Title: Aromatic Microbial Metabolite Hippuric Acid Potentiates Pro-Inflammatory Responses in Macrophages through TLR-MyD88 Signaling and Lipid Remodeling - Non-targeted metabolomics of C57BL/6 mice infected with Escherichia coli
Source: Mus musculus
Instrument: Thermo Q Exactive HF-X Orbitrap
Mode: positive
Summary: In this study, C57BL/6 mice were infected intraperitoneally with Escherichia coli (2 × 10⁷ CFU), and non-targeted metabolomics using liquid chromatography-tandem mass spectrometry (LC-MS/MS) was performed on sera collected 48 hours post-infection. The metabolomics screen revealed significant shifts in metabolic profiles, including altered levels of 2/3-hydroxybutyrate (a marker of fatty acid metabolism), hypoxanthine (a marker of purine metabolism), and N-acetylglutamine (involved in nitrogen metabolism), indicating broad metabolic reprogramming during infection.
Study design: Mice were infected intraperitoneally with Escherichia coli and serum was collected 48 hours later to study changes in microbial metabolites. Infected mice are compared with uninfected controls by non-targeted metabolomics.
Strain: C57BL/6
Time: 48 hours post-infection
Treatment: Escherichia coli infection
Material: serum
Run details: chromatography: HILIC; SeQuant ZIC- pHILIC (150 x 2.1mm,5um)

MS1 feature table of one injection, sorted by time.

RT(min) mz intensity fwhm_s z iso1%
3.84 137.046 2.2e6 16 1 7
3.84 139.051 1.3e6 20 - -
3.84 174.077 6.6e5 15 - -
3.86 190.108 2.8e6 19 - -
3.88 114.055 5.7e6 13 1 5
3.88 104.107 4.4e6 30 - -
3.88 257.114 6.2e5 18 - -
3.88 152.038 3.3e5 15 - -
3.88 245.096 2.6e5 11 - -
3.89 149.081 3.6e5 20 - -
3.89 194.049 3.4e5 12 - -
3.91 122.082 2.2e6 55 - -
3.91 160.134 5.7e5 19 - -
3.93 166.108 6.8e5 18 - -
3.93 215.140 6.2e5 15 - -
3.95 268.105 2.3e6 18 1 12
3.95 256.166 3.8e5 115 - -
3.99 190.108 2.8e6 50 - -
3.99 230.139 2.7e5 25 - -
4.01 130.087 7.5e5 7 - -
4.02 114.092 4.4e6 13 - -
4.02 112.051 1.2e6 22 - -
4.04 171.113 6.4e6 31 - -
4.04 136.062 1.1e6 18 - -
4.04 144.983 9.0e5 130 - -
4.04 258.109 5.8e5 21 - -
4.06 152.129 2.9e6 21 - -
4.06 193.134 5.9e5 151 - -
4.06 168.066 3.6e5 28 - -
4.08 88.076 3.0e6 17 - -
4.10 210.134 4.7e5 25 - -
4.12 162.077 5.1e6 22 1 6
4.12 152.129 2.7e6 6 - -
4.12 186.077 1.4e6 19 - -
4.12 138.055 1.2e6 18 - -
4.14 130.087 7.5e5 31 - -
4.16 258.171 2.2e6 18 1 13
4.17 212.091 3.5e5 13 - -
4.19 95.061 7.5e5 29 - -
4.21 114.059 5.0e5 6 - -
